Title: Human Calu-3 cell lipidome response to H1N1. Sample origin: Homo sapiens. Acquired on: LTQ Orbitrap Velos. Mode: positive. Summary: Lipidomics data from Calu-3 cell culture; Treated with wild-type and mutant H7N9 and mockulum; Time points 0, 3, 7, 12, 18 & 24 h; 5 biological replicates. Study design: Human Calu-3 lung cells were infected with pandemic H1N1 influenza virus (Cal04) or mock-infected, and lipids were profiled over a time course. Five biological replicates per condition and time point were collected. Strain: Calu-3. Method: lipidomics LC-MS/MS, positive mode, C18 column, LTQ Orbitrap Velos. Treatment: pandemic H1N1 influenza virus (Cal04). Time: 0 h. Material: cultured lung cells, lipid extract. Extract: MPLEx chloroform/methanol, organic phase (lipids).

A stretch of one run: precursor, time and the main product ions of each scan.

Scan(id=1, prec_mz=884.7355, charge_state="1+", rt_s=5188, mass_to_charge=np.array([184.0327, 478.4344, 490.8521, 504.3251, 506.4137, 616.6732, 642.7191, 697.2882, 756.8563, 769.2827, 769.9059, 786.7997, 799.5887, 824.4855, 825.7965, 826.8015, 848.0029, 849.3875, 866.4198, 867.0413, 867.7552, 870.1531]), rel=np.array([100, 2, 4, 3, 4, 3, 3, 4, 5, 3, 3, 3, 2, 10, 7, 4, 3, 3, 6, 5, 15, 3]))

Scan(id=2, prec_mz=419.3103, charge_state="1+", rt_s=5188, mass_to_charge=np.array([95.0847, 109.1001, 135.0784, 135.1140, 149.0211, 149.1297, 151.1451, 171.1577, 174.9553, 179.0223, 188.1547, 194.9937, 205.9618, 207.9707, 213.1068, 264.9828, 275.9687, 316.2334, 316.9937, 318.9627, 359.0421, 360.8340]), rel=np.array([5, 5, 28, 5, 100, 6, 5, 4, 4, 6, 4, 4, 8, 7, 5, 5, 16, 5, 4, 17, 6, 45]))

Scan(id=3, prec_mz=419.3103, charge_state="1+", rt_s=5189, mass_to_charge=np.array([127.0115, 148.9954, 167.1035, 273.3010, 275.1007, 289.2693, 293.1317, 337.9839, 359.0151, 360.1712, 361.1884, 363.2699, 375.2354, 377.2039, 383.3068, 387.2062, 401.3347, 402.2146, 410.4302]), rel=np.array([49, 14, 3, 2, 100, 3, 43, 3, 20, 5, 10, 4, 3, 5, 3, 2, 28, 15, 3]))

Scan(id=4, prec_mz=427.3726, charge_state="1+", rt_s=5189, mass_to_charge=np.array([101.0585, 109.0989, 111.0426, 129.0529, 139.1100, 147.0626, 181.0810, 185.1143, 203.1254, 205.9616, 207.9666, 234.1076, 235.1273, 237.1056, 266.9822, 269.2061, 281.9070, 295.1471, 300.9485, 312.9180, 320.8061, 353.1914]), rel=np.array([51, 4, 100, 66, 4, 4, 4, 10, 5, 2, 4, 4, 4, 4, 3, 5, 2, 5, 6, 6, 3, 5]))

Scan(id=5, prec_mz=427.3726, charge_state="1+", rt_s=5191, mass_to_charge=np.array([111.0296, 129.0081, 141.1133, 185.1111, 269.1668, 287.1699, 297.1833, 315.1802, 367.0498, 368.0326, 369.1821, 409.2602, 410.3640]), rel=np.array([3, 10, 3, 4, 100, 20, 3, 11, 11, 2, 5, 12, 8]))

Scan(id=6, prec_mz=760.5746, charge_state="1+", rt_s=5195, mass_to_charge=np.array([183.9970, 281.0720, 281.9813, 283.0526, 429.1850, 431.1168, 496.4978, 503.2204, 504.1546, 505.1932, 506.2850, 547.4260, 619.8054, 675.1749, 699.3253, 700.5413, 701.5366, 702.4833, 703.1624, 728.5792, 742.5769, 743.5887]), rel=np.array([100, 5, 3, 3, 3, 4, 2, 5, 6, 7, 2, 9, 3, 3, 3, 8, 4, 5, 3, 2, 13, 13]))

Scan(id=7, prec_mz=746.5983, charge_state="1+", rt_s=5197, mass_to_charge=np.array([183.9943, 547.4376, 605.5960, 685.8464, 686.5397, 687.9413, 702.3302, 703.5770, 711.6848, 713.6554, 728.3519, 729.5391]), rel=np.array([100, 16, 30, 4, 4, 8, 2, 5, 2, 3, 19, 21]))

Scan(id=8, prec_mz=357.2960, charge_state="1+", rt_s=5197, mass_to_charge=np.array([109.1003, 115.0374, 116.9665, 123.1157, 133.0481, 163.0422, 207.9687, 222.9698, 224.9747, 266.9959, 268.9978, 273.9723, 274.9554, 286.8862, 287.0024, 296.9180, 314.9208, 315.0074, 315.1653, 332.9318, 339.2314, 357.2936]), rel=np.array([5, 100, 8, 7, 6, 5, 8, 7, 7, 7, 5, 10, 6, 6, 20, 14, 6, 10, 5, 18, 10, 21]))

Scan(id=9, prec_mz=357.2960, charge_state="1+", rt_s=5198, mass_to_charge=np.array([113.0776, 115.0744, 133.0218, 193.2224, 209.1064, 215.1454, 217.1119, 227.2467, 245.1793, 257.1295, 269.1092, 272.1462, 283.3002, 297.0539, 299.2256, 311.1325, 314.2704, 315.1274, 329.1740, 339.2380, 340.2321, 357.2999]), rel=np.array([7, 22, 11, 4, 7, 4, 6, 14, 100, 5, 7, 4, 5, 22, 10, 5, 5, 5, 5, 58, 8, 20]))

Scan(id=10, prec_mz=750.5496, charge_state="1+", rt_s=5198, mass_to_charge=np.array([164.0044, 184.0707, 185.0743, 186.0754, 207.9644, 314.8968, 316.8979, 361.2706, 387.2849, 398.9901, 399.9906, 400.9916]), rel=np.array([2, 100, 18, 5, 2, 3, 5, 3, 5, 13, 14, 28]))

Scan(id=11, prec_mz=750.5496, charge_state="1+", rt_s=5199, mass_to_charge=np.array([184.0599, 185.0482, 364.3002, 387.3058, 390.2932, 644.3110, 663.4933, 665.3364, 674.5052, 689.8912, 690.6033, 691.9176, 692.9784, 706.1099, 706.9598, 707.6051, 708.6649, 713.6853, 714.4604, 732.4373, 733.4388, 741.7386]), rel=np.array([48, 11, 37, 12, 51, 11, 10, 10, 14, 10, 32, 65, 23, 17, 15, 17, 18, 10, 20, 100, 40, 9]))

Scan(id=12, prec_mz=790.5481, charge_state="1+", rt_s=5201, mass_to_charge=np.array([124.9976, 128.1051, 129.9243, 133.0842, 146.9794, 156.9179, 177.1096, 184.0705, 185.0743, 200.2321, 205.9627, 206.9657, 244.2367, 292.2723, 332.0360, 339.0489, 446.6870, 593.0574, 649.5074, 655.5487, 731.4805]), rel=np.array([3, 13, 2, 12, 3, 2, 3, 100, 14, 3, 2, 3, 2, 2, 2, 3, 3, 3, 6, 2, 4]))

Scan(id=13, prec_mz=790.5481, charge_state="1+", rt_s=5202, mass_to_charge=np.array([184.1987, 333.0716, 463.0981, 506.2740, 519.1954, 548.4252, 561.3538, 591.4484, 605.5618, 641.5304, 649.8221, 663.7074, 666.5535, 670.4359, 692.8912, 702.8046, 730.5021, 731.5870, 732.4304, 747.6121, 772.4558, 773.5814]), rel=np.array([19, 12, 10, 11, 11, 16, 18, 40, 71, 12, 23, 34, 10, 10, 17, 12, 41, 100, 14, 25, 27, 18]))

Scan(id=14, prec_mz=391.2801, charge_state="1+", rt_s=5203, mass_to_charge=np.array([113.0794, 148.9662, 166.9880, 260.9988, 278.2907, 279.1499, 330.7527, 333.1120, 349.1607, 373.2668, 374.2758]), rel=np.array([33, 86, 17, 26, 2, 100, 2, 3, 2, 6, 2]))

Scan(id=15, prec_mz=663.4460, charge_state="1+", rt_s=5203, mass_to_charge=np.array([439.1968, 495.2589, 551.3201, 607.3817]), rel=np.array([13, 100, 71, 18]))

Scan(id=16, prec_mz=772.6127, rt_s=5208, mass_to_charge=np.array([183.9647, 304.1643, 467.2399, 482.2630, 494.3479, 516.8667, 518.5918, 632.3582, 646.5127, 649.7047, 652.5522, 683.2264, 687.4724, 712.7202, 713.6454, 714.5706, 715.4503, 728.3501, 729.6255, 737.4912, 754.5095, 755.5621]), rel=np.array([100, 3, 4, 4, 4, 3, 3, 3, 5, 3, 4, 3, 7, 14, 14, 5, 3, 8, 15, 4, 19, 8]))

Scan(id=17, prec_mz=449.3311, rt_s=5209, mass_to_charge=np.array([109.0996, 135.1472, 137.9987, 150.0250, 179.0246, 205.9746, 207.9595, 208.7911, 224.9767, 258.0392, 263.9983, 264.9786, 266.0016, 266.9837, 284.7701, 304.9392, 311.1151, 337.7271, 405.1972, 436.7401, 443.9479]), rel=np.array([19, 13, 27, 18, 91, 15, 23, 13, 52, 15, 18, 32, 31, 100, 12, 46, 15, 14, 15, 20, 15]))

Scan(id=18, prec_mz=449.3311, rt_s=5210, mass_to_charge=np.array([178.9941, 203.0965, 239.2225, 289.1985, 290.0902, 291.1790, 309.2765, 315.2310, 337.3645, 343.0168, 389.0473, 390.9221, 403.2279, 406.0810, 407.1498, 413.4390, 417.3443, 427.1987, 431.3302, 432.3711, 433.2025, 447.1724]), rel=np.array([4, 4, 4, 6, 5, 26, 6, 4, 4, 5, 33, 50, 4, 7, 7, 5, 4, 5, 100, 17, 8, 6]))

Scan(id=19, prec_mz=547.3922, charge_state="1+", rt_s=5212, mass_to_charge=np.array([95.0835, 109.0998, 133.0839, 137.9985, 165.0875, 177.1100, 193.0100, 207.9629, 263.0140, 292.2324, 305.1339, 467.2126]), rel=np.array([2, 2, 12, 3, 2, 3, 13, 3, 11, 5, 100, 4]))

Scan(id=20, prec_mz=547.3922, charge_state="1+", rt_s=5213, mass_to_charge=np.array([305.1089, 323.1353, 417.2465, 435.2443, 461.8641, 463.4099, 486.6573, 487.3586, 488.2950, 489.2146, 491.4857, 502.1704, 503.1962, 504.2093, 511.3040, 528.7868, 529.5521, 530.4810, 531.5970, 538.7352]), rel=np.array([100, 23, 8, 63, 2, 2, 3, 13, 4, 10, 2, 3, 2, 3, 3, 5, 28, 44, 2, 2]))

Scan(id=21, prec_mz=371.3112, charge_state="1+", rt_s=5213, mass_to_charge=np.array([101.0584, 104.9912, 106.0849, 111.0426, 116.9663, 118.9809, 129.0530, 133.0841, 147.0627, 195.0333, 224.9779, 229.1922, 266.9990, 268.2592, 268.9476, 283.1113, 285.0060, 285.9025, 291.0092, 329.0027, 329.0805, 355.0653]), rel=np.array([30, 15, 11, 72, 14, 3, 72, 21, 12, 100, 3, 3, 6, 13, 8, 4, 25, 18, 4, 3, 6, 13]))

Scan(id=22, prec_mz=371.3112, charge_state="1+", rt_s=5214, mass_to_charge=np.array([111.0665, 128.9628, 146.9965, 177.1573, 241.0897, 259.1579, 268.3270, 283.1786, 289.0770, 311.0218, 313.2350, 313.9988, 329.1947, 353.2449, 354.2626, 355.0562, 362.1778]), rel=np.array([5, 26, 21, 2, 30, 100, 5, 2, 4, 9, 3, 3, 6, 21, 11, 43, 2]))

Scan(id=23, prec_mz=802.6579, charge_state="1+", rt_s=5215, mass_to_charge=np.array([184.0845, 184.9656, 420.3591, 468.0986, 510.2841, 560.5205, 573.5341, 661.7655, 672.8672, 691.4509, 733.4694, 734.5466, 744.3496, 745.2264, 759.6699, 766.3585, 768.8542, 772.6199, 784.7490, 785.5515, 786.7413, 799.4290]), rel=np.array([100, 5, 3, 3, 3, 3, 6, 3, 5, 3, 6, 4, 3, 3, 8, 3, 3, 4, 15, 7, 4, 3]))

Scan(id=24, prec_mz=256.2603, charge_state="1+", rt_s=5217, mass_to_charge=np.array([74.0918, 109.0755, 112.0061, 159.1070, 168.0179, 184.1850, 185.1779, 186.0556, 193.2468, 195.0980, 196.0516, 197.1570, 198.1021, 200.2266, 210.1514, 212.0687, 214.1389, 220.1179, 228.1970, 238.1462, 239.1086, 256.2632]), rel=np.array([5, 6, 6, 5, 6, 18, 7, 9, 6, 5, 56, 16, 24, 6, 7, 7, 15, 12, 5, 81, 100, 12]))

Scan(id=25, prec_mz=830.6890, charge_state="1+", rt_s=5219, mass_to_charge=np.array([184.0096, 184.8885, 573.7432, 574.7371, 770.4358, 771.6298, 812.6713, 813.9125]), rel=np.array([100, 2, 3, 6, 3, 6, 6, 4]))

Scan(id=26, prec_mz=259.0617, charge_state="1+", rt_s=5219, mass_to_charge=np.array([114.9121, 116.9669, 121.0271, 156.9584, 172.9528, 207.9552, 213.1244, 217.0148, 230.2447, 241.1516, 259.0615]), rel=np.array([6, 3, 1, 5, 1, 1, 1, 10, 1, 1, 100]))

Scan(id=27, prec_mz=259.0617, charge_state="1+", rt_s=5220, mass_to_charge=np.array([90.1253, 129.0219, 149.1863, 156.9002, 159.1906, 173.0419, 174.9584, 177.1403, 189.1514, 190.0107, 195.1829, 199.1809, 201.1272, 203.0354, 213.0622, 217.1503, 227.0758, 229.1098, 231.1239, 240.1109, 241.1901, 242.1355]), rel=np.array([5, 8, 8, 18, 9, 9, 8, 13, 4, 4, 6, 49, 17, 4, 24, 25, 9, 4, 10, 12, 100, 18]))

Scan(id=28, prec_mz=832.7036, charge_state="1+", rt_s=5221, mass_to_charge=np.array([183.9950, 184.9425, 355.1208, 429.0344, 443.3711, 502.8986, 577.4349, 590.3854, 594.5200, 601.3168, 639.2365, 647.5261, 648.3373, 649.7483, 719.5332, 745.6686, 750.3447, 773.5364, 814.4670, 815.4652, 816.6262, 823.1586]), rel=np.array([100, 5, 8, 4, 3, 3, 4, 3, 6, 3, 5, 6, 3, 4, 3, 9, 4, 6, 16, 11, 4, 4]))

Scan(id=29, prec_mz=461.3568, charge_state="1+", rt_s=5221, mass_to_charge=np.array([95.0844, 97.0999, 110.9886, 135.0795, 135.1146, 137.1087, 137.1306, 137.9981, 149.0211, 161.9981, 179.0242, 195.0971, 197.0342, 207.9680, 222.9731, 223.9748, 224.9748, 271.1449, 403.2231, 456.2112, 459.1788]), rel=np.array([9, 4, 3, 4, 6, 3, 5, 16, 40, 6, 18, 5, 3, 5, 100, 23, 21, 4, 9, 4, 12]))

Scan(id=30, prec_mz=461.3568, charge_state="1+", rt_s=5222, mass_to_charge=np.array([141.1470, 191.1471, 205.0093, 247.0565, 289.1383, 303.0428, 307.1998, 321.2122, 322.9350, 376.1347, 387.1895, 399.4147, 401.1813, 402.1745, 403.2192, 405.2131, 419.3087, 425.3105, 443.3068, 444.3549, 452.5401, 461.3611]), rel=np.array([16, 7, 7, 8, 32, 13, 13, 14, 7, 9, 9, 19, 46, 9, 70, 8, 12, 12, 77, 24, 17, 100]))

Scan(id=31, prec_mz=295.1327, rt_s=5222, mass_to_charge=np.array([95.0844, 109.0999, 116.9663, 121.0993, 123.0791, 123.1155, 135.1149, 137.9984, 149.1297, 161.9978, 179.0240, 180.9139, 193.0291, 207.0971, 207.9724, 222.9736, 223.9788, 224.9754, 225.0426, 237.0149, 277.1323, 277.1951]), rel=np.array([50, 44, 25, 21, 34, 25, 22, 100, 29, 30, 59, 23, 27, 43, 22, 31, 23, 29, 21, 25, 27, 47]))

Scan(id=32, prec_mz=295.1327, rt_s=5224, mass_to_charge=np.array([123.1393, 137.1002, 157.0539, 163.1203, 165.1158, 179.0254, 181.0389, 183.0822, 193.1302, 211.2307, 221.1989, 223.2264, 231.1311, 233.1851, 235.0950, 237.1579, 249.2205, 251.2153, 253.1691, 267.2779, 277.2328, 278.2159]), rel=np.array([6, 5, 4, 4, 8, 9, 6, 4, 6, 7, 5, 4, 6, 4, 23, 25, 12, 6, 14, 7, 100, 18]))

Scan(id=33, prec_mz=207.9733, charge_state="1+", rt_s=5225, mass_to_charge=np.array([98.0728, 109.1116, 125.0226, 136.0054, 137.9638, 148.0274, 150.1388, 151.1798, 152.0473, 163.0456, 165.1199, 166.1068, 180.1165, 190.1356, 191.1737]), rel=np.array([9, 14, 55, 9, 14, 43, 6, 8, 15, 28, 12, 9, 31, 70, 100]))

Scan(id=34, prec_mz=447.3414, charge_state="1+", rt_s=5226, mass_to_charge=np.array([124.9665, 126.1160, 149.0214, 196.9089, 200.8120, 205.9591, 222.9773, 224.9737, 303.8307]), rel=np.array([3, 3, 100, 3, 3, 4, 3, 6, 3]))

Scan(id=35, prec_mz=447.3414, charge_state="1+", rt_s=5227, mass_to_charge=np.array([99.1252, 141.0695, 148.9830, 289.0957, 291.2357, 307.2210, 345.3817, 387.2291, 388.3990, 389.1223, 411.2744, 429.3521, 430.4778, 431.2676]), rel=np.array([5, 48, 6, 100, 3, 25, 4, 5, 3, 12, 3, 26, 7, 3]))

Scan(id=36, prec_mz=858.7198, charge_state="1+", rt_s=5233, mass_to_charge=np.array([183.9848, 185.1966, 602.3032, 840.4807, 841.5674]), rel=np.array([100, 3, 2, 5, 9]))

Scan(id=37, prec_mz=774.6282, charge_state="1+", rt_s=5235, mass_to_charge=np.array([183.9731, 363.3596, 390.3458, 442.4694, 481.4609, 504.3849, 570.4164, 582.2406, 628.3737, 686.8695, 689.4907, 714.4735, 716.4386, 717.0631, 731.1035, 731.7194, 739.6819, 749.6173, 756.6033, 757.6525, 761.4020, 766.3793]), rel=np.array([100, 3, 2, 3, 4, 3, 3, 3, 4, 3, 2, 7, 2, 5, 10, 13, 10, 4, 13, 7, 3, 7]))

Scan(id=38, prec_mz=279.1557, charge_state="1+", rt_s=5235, mass_to_charge=np.array([95.0844, 109.0998, 121.0995, 123.0788, 123.1150, 135.1140, 137.0940, 149.0213, 149.1303, 201.0438, 205.9721, 206.9713, 207.9720, 218.9051, 219.0363, 222.9733, 235.9988, 236.9990, 237.0469, 261.1316, 261.1603, 261.2149]), rel=np.array([22, 20, 21, 22, 18, 15, 16, 100, 15, 19, 26, 29, 32, 19, 67, 30, 19, 24, 20, 16, 26, 24]))

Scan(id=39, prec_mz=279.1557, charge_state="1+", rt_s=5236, mass_to_charge=np.array([73.0914, 135.0186, 149.0704, 167.1233, 173.1454, 177.2309, 179.1212, 205.0552, 217.2570, 218.2223, 219.0858, 220.0752, 221.0853, 235.0985, 236.0334, 237.2198, 241.1964, 243.2798, 247.0724, 251.1366, 261.2571, 262.0925]), rel=np.array([4, 5, 31, 31, 4, 35, 6, 100, 14, 10, 20, 3, 28, 3, 9, 8, 5, 13, 4, 7, 32, 28]))

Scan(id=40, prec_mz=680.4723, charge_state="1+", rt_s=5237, mass_to_charge=np.array([146.9577, 177.2050, 367.3695, 504.4419, 507.3769, 548.1619, 568.5305, 594.8294, 595.7627, 600.1656, 620.1580, 621.0692, 622.1461, 623.2199, 624.4048, 635.6726, 636.8493, 644.5306, 646.3289, 662.4876, 663.4293, 671.7734]), rel=np.array([6, 9, 7, 9, 11, 6, 13, 18, 9, 10, 47, 17, 20, 7, 45, 10, 8, 17, 6, 100, 79, 18]))

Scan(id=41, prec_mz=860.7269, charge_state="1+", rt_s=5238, mass_to_charge=np.array([184.1189, 185.0514, 186.0777, 478.9644, 604.4531, 672.7692, 702.0715, 717.3600, 756.1329, 772.7070, 773.6182, 779.5322, 800.6611, 801.6539, 802.5277, 803.1998, 813.4198, 825.1805, 842.6362, 843.5953, 844.3280, 852.5502]), rel=np.array([100, 17, 6, 6, 16, 6, 7, 10, 9, 7, 13, 7, 22, 13, 11, 11, 8, 9, 38, 33, 10, 7]))

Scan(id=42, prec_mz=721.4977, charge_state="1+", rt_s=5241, mass_to_charge=np.array([184.0875, 184.9910, 465.2728, 497.4901, 574.6149, 588.6561, 595.2041, 603.8033, 606.5759, 636.3067, 643.4143, 647.4974, 661.3484, 663.2833, 677.5709, 684.1721, 685.7797, 687.4460, 702.0051, 702.9575, 703.8196, 706.6493]), rel=np.array([100, 21, 8, 6, 7, 6, 8, 8, 15, 16, 13, 9, 44, 40, 9, 10, 16, 7, 8, 36, 45, 7]))

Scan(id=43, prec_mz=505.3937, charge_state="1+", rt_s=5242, mass_to_charge=np.array([179.0323, 193.0389, 313.2965, 335.0939, 369.2003, 385.3389, 389.2499, 411.2892, 417.3177, 431.3555, 443.4147, 445.2362, 446.2576, 447.3101, 459.4378, 469.3571, 470.1656, 473.4194, 487.4115, 488.3034, 489.2002, 497.1110]), rel=np.array([5, 5, 6, 9, 5, 6, 6, 8, 13, 7, 5, 49, 24, 26, 8, 6, 11, 6, 100, 81, 5, 20]))

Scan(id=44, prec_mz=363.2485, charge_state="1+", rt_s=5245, mass_to_charge=np.array([95.0843, 109.0997, 116.9661, 123.1156, 139.9956, 149.0213, 149.1317, 179.9193, 205.9712, 220.9442, 222.9724, 223.9778, 224.9755, 242.9415, 249.9705, 251.0426, 262.9903, 266.9749, 266.9991, 305.0371, 322.8966, 345.2188]), rel=np.array([9, 10, 6, 9, 11, 39, 7, 5, 6, 75, 21, 11, 17, 100, 6, 21, 35, 7, 28, 22, 5, 7]))

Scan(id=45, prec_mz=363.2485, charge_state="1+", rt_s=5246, mass_to_charge=np.array([149.0227, 195.0945, 223.1561, 247.0251, 263.2921, 265.1357, 278.0481, 290.8135, 299.3102, 302.9581, 304.0557, 305.0035, 307.2037, 317.2790, 319.2405, 320.2579, 321.3346, 327.2563, 331.2133, 345.1336, 346.1972, 355.2348]), rel=np.array([26, 5, 3, 100, 5, 16, 3, 3, 4, 49, 6, 28, 6, 8, 6, 4, 7, 5, 5, 46, 17, 5]))

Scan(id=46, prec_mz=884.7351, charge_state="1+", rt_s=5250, mass_to_charge=np.array([183.9982, 184.9014, 519.7225, 528.3405, 592.5438, 602.5200, 616.5881, 618.5687, 628.3751, 644.8248, 701.7073, 719.2252, 785.6608, 790.6656, 797.6398, 799.6323, 824.8425, 825.9543, 841.3345, 852.2583, 866.3320, 867.3073]), rel=np.array([100, 3, 2, 2, 4, 6, 3, 3, 4, 3, 3, 3, 2, 3, 7, 2, 8, 4, 3, 4, 6, 26]))

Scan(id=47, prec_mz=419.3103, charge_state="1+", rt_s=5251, mass_to_charge=np.array([95.0841, 98.8752, 109.0993, 117.0687, 123.0785, 135.0784, 135.1149, 149.0211, 176.9497, 195.0517, 206.9682, 223.9754, 266.9855, 275.9671, 316.9910, 318.9643, 335.0616, 359.0406, 360.8341, 361.1681, 401.2574, 408.3549]), rel=np.array([7, 4, 9, 8, 5, 28, 8, 100, 5, 5, 7, 5, 6, 12, 6, 15, 4, 9, 45, 9, 6, 5]))

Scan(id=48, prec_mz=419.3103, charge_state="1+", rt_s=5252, mass_to_charge=np.array([71.0907, 85.1006, 127.0641, 149.0751, 166.9738, 221.1846, 261.0805, 275.0745, 293.1505, 297.2826, 316.9113, 337.1960, 359.0601, 360.1212, 361.2034, 363.0804, 373.2085, 378.2564, 383.1909, 401.3531, 402.2871, 410.9223]), rel=np.array([4, 9, 35, 13, 2, 2, 4, 100, 31, 4, 2, 3, 22, 8, 10, 3, 3, 3, 3, 26, 16, 3]))

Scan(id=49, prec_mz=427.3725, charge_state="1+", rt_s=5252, mass_to_charge=np.array([101.0584, 111.0425, 123.1145, 129.0528, 147.0627, 167.0561, 185.1149, 195.0961, 203.1241, 223.9688, 224.9772, 234.1083, 237.1029, 245.9569, 269.2059, 295.1435, 300.9500, 306.9520, 308.9193, 312.9183, 353.1901, 367.2198]), rel=np.array([52, 100, 3, 66, 4, 3, 7, 3, 5, 3, 3, 3, 3, 4, 6, 3, 7, 3, 3, 8, 7, 3]))

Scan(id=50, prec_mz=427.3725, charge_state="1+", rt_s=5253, mass_to_charge=np.array([111.0736, 128.9810, 185.1536, 269.1592, 287.2001, 297.3436, 315.2425, 367.0584, 368.2072, 369.0793, 409.3649, 410.2479]), rel=np.array([4, 12, 4, 100, 27, 2, 10, 11, 3, 3, 17, 6]))

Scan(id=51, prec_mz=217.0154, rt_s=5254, mass_to_charge=np.array([95.0589, 98.9735, 111.0425, 114.0899, 115.0490, 115.9224, 136.9982, 138.9909, 141.9190, 155.0680, 156.9487, 157.0946, 157.9325, 158.9452, 161.1292, 173.0783, 175.9432, 175.9823, 176.0127, 177.0061, 199.0943, 217.0149]), rel=np.array([4, 3, 12, 12, 3, 6, 2, 2, 3, 41, 3, 6, 24, 36, 2, 23, 2, 4, 2, 7, 3, 100]))

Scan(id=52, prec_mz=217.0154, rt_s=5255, mass_to_charge=np.array([145.0324, 147.1647, 154.9965, 156.1095, 157.1002, 158.0773, 161.0004, 168.1600, 171.9550, 173.0535, 175.1083, 176.0219, 181.1496, 189.1894, 199.0847, 200.0027]), rel=np.array([5, 5, 29, 6, 100, 15, 4, 2, 3, 10, 6, 8, 3, 6, 30, 5]))

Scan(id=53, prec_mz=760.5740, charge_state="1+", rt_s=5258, mass_to_charge=np.array([184.0144, 184.8535, 281.1575, 282.0692, 282.9857, 431.1299, 503.1048, 504.2578, 505.2242, 547.4099, 619.7192, 674.8057, 676.1476, 697.5326, 700.4540, 701.9124, 702.8630, 717.5024, 725.4843, 742.5057, 743.5848, 751.9954]), rel=np.array([100, 2, 3, 3, 2, 5, 2, 4, 6, 6, 3, 2, 3, 3, 8, 5, 6, 3, 2, 15, 14, 2]))

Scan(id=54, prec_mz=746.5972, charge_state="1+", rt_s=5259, mass_to_charge=np.array([184.0378, 504.5184, 547.4507, 605.6906, 661.5162, 685.8590, 686.7373, 688.0190, 689.0553, 703.6249, 727.7883, 728.6644, 729.5425]), rel=np.array([100, 2, 12, 33, 2, 3, 3, 7, 2, 5, 4, 14, 11]))

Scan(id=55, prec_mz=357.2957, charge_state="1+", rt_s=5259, mass_to_charge=np.array([95.0846, 109.0996, 115.0374, 116.9666, 133.0490, 143.0815, 205.9585, 207.9614, 209.0774, 224.9762, 266.9967, 273.9722, 286.0065, 287.0019, 296.9171, 314.9223, 315.0086, 326.1590, 328.9002, 332.9305, 339.2260, 357.2910]), rel=np.array([7, 8, 100, 8, 6, 6, 9, 8, 6, 10, 7, 15, 6, 23, 12, 9, 11, 5, 6, 11, 7, 18]))

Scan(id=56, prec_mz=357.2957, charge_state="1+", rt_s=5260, mass_to_charge=np.array([113.1386, 115.0335, 133.0450, 197.0325, 209.0434, 225.1972, 227.2840, 237.1698, 241.1404, 245.2054, 262.9897, 269.0887, 272.0260, 285.2964, 297.1059, 299.0526, 313.0610, 315.1791, 321.2737, 339.2370, 340.2014, 348.8708]), rel=np.array([6, 35, 20, 7, 6, 7, 8, 6, 6, 100, 6, 7, 8, 5, 29, 11, 7, 12, 6, 81, 42, 7]))

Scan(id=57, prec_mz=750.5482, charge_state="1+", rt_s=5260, mass_to_charge=np.array([164.0074, 184.0705, 185.0740, 186.0747, 315.8979, 316.8977, 361.2682, 387.2834, 398.9884, 399.9901, 400.9910]), rel=np.array([2, 100, 18, 7, 2, 4, 3, 5, 13, 12, 29]))

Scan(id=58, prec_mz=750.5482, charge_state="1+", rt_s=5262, mass_to_charge=np.array([184.0888, 185.0645, 361.3233, 364.1776, 387.3665, 390.2446, 454.5175, 494.4317, 609.6963, 665.2134, 668.3984, 689.8358, 690.7166, 692.0645, 693.0221, 715.7203, 721.3132, 731.9742, 732.7043, 733.6699, 741.7188, 750.5514]), rel=np.array([98, 29, 23, 72, 27, 50, 14, 17, 20, 18, 13, 42, 30, 89, 70, 14, 15, 22, 94, 43, 33, 100]))

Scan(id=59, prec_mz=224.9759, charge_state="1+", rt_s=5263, mass_to_charge=np.array([94.9798, 98.9147, 142.1147, 164.1957, 165.1105, 166.9701, 168.1358, 179.1246, 182.0326, 183.0975, 184.0625, 206.0953, 207.1529, 208.1359]), rel=np.array([3, 6, 9, 15, 5, 7, 3, 21, 16, 20, 25, 19, 100, 29]))

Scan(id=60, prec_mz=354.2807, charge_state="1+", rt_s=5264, mass_to_charge=np.array([103.0841, 163.1484, 175.0241, 205.2073, 211.0926, 234.1797, 251.7328, 266.9699, 276.1068, 280.0838, 282.2146, 293.2094, 294.1181, 295.0922, 308.2463, 310.1966, 312.2807, 326.1115, 336.1995, 337.2743, 338.0913, 354.2782]), rel=np.array([80, 3, 100, 3, 3, 3, 3, 4, 4, 4, 3, 5, 19, 7, 4, 3, 8, 3, 44, 71, 3, 20]))

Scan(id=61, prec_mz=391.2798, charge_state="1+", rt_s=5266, mass_to_charge=np.array([113.0927, 148.9775, 167.0652, 261.0062, 279.1285, 331.1053, 348.2459, 373.2537, 374.2467]), rel=np.array([26, 77, 15, 25, 100, 3, 2, 8, 3]))

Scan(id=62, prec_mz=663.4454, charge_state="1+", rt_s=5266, mass_to_charge=np.array([439.1971, 495.2591, 551.3202, 607.3817]), rel=np.array([13, 100, 69, 18]))

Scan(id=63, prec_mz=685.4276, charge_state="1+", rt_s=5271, mass_to_charge=np.array([341.0317, 341.9830, 355.1921, 356.0895, 429.0935, 430.0745, 430.8250, 468.3208, 565.6469, 570.6219, 597.2553, 600.3242, 603.2971, 624.8907, 625.5482, 627.2964, 641.5112, 643.5158, 649.2897, 666.6068, 667.6677, 668.6346]), rel=np.array([16, 11, 13, 15, 48, 100, 6, 7, 11, 6, 10, 6, 6, 13, 15, 18, 8, 6, 9, 14, 58, 11]))
